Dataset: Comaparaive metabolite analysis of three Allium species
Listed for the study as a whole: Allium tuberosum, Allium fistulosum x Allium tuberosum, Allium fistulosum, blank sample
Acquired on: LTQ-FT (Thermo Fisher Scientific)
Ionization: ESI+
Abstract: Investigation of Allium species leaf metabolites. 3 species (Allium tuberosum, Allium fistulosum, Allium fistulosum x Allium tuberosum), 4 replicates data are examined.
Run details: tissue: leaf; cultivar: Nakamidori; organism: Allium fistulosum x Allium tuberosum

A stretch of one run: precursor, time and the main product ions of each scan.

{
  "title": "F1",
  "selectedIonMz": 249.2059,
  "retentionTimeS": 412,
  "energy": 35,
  "data": [[101.013,6],[114.992,36],[117.039,12],[120.145,1],[133.022,1],[148.123,23],[170.129,8],[173.116,100],[175.048,6],[185.188,1],[189.068,2],[190.946,2],[193.122,2],[202.977,6],[205.061,8],[206.075,2],[207.075,1],[208.090,2],[213.121,6],[220.995,3],[231.033,77],[232.022,4],[240.015,1]]
}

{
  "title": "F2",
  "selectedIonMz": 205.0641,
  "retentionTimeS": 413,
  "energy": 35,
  "data": [[159.031,83],[188.008,100]]
}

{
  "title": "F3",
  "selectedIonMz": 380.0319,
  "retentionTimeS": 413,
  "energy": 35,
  "data": [[311.896,100],[362.082,1]]
}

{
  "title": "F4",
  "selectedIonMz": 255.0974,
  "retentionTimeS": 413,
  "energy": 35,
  "data": [[123.029,100],[237.091,1]]
}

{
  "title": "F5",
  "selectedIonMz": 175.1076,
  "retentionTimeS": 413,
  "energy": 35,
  "data": [[112.038,100],[115.094,2],[116.103,2],[129.111,77],[157.060,31],[158.133,4]]
}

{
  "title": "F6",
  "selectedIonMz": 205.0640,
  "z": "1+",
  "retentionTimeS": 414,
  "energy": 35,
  "data": [[159.084,90],[187.991,100]]
}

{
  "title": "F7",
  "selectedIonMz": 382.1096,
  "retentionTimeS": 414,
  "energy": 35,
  "data": [[187.006,3],[188.159,8],[189.004,4],[204.207,2],[205.093,13],[207.264,2],[220.088,6],[222.042,2],[231.100,3],[236.055,2],[259.247,4],[261.111,14],[270.254,3],[277.191,4],[289.158,2],[292.122,5],[293.140,7],[295.007,12],[309.281,2],[313.134,11],[313.969,100],[318.304,3],[321.365,3],[335.924,2],[338.154,4],[346.199,2],[364.031,72],[373.260,14]]
}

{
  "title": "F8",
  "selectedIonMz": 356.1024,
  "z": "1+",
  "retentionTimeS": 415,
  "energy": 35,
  "data": [[118.139,4],[160.124,18],[176.084,5],[178.061,100],[179.103,89],[194.163,18],[201.156,1],[217.149,1],[227.125,1],[250.273,1],[265.192,2],[267.085,2],[268.049,3],[311.935,1],[319.931,1],[338.245,5]]
}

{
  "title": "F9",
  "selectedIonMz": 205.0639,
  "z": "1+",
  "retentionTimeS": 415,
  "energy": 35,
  "data": [[159.057,92],[188.009,100]]
}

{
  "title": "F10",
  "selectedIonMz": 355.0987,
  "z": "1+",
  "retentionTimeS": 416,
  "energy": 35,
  "data": [[178.042,100]]
}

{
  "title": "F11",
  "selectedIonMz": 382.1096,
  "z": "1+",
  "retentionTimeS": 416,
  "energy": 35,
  "data": [[205.088,45],[211.266,1],[215.063,1],[231.075,4],[245.188,3],[248.259,1],[253.026,2],[261.190,2],[274.036,3],[276.168,3],[276.999,2],[282.136,1],[292.276,4],[293.155,2],[295.111,4],[312.243,2],[314.018,100],[317.703,1],[319.181,2],[322.171,2],[330.753,3],[332.064,2],[336.323,2],[346.230,2],[363.451,6],[364.135,32],[365.124,2],[373.377,2]]
}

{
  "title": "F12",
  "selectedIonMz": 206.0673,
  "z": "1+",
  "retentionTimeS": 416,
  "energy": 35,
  "data": [[159.129,17],[160.038,92],[188.214,13],[189.066,100]]
}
